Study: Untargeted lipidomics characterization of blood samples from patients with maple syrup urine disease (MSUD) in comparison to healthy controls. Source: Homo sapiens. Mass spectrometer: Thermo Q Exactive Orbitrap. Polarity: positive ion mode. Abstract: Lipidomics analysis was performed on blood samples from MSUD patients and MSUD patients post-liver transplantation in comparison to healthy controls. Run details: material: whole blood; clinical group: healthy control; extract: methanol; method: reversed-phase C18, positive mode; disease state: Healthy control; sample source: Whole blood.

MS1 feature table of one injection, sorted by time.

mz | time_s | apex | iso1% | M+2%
283.263 | 213 | 5.0e4 | - | -
523.472 | 214 | 3.6e5 | - | -
482.405 | 214 | 3.1e5 | - | -
167.154 | 214 | 3.0e5 | - | -
438.379 | 214 | 2.8e5 | 30 | -
526.431 | 214 | 2.8e5 | - | -
520.436 | 214 | 2.5e5 | 40 | -
284.972 | 214 | 2.2e5 | - | -
198.185 | 214 | 2.2e5 | - | -
170.154 | 214 | 2.2e5 | - | -
268.998 | 214 | 2.0e5 | - | -
343.295 | 214 | 1.7e5 | - | -
464.952 | 214 | 1.5e5 | - | -
550.468 | 214 | 1.3e5 | - | -
212.201 | 214 | 1.3e5 | - | -
790.588 | 214 | 1.2e5 | - | -
530.982 | 214 | 1.2e5 | - | -
300.946 | 214 | 1.1e5 | - | -
546.955 | 214 | 1.0e5 | - | -
170.173 | 214 | 9.8e4 | - | -
433.005 | 214 | 9.6e4 | - | -
238.093 | 214 | 9.3e4 | - | -
834.615 | 214 | 9.1e4 | - | -
464.431 | 214 | 9.1e4 | - | -
726.572 | 214 | 8.2e4 | - | -
251.128 | 214 | 8.0e4 | - | -
316.321 | 214 | 7.8e4 | - | -
240.232 | 214 | 7.8e4 | - | -
377.326 | 214 | 7.6e4 | - | -
550.217 | 214 | 7.5e4 | - | -
202.969 | 214 | 7.0e4 | - | -
421.322 | 214 | 7.0e4 | - | -
228.232 | 214 | 6.8e4 | - | -
366.373 | 214 | 6.7e4 | - | -
664.457 | 214 | 6.5e4 | - | -
814.627 | 214 | 6.3e4 | - | -
301.237 | 214 | 6.2e4 | - | -
462.415 | 214 | 5.9e4 | - | -
144.138 | 214 | 5.3e4 | - | -
341.305 | 214 | 5.1e4 | - | -
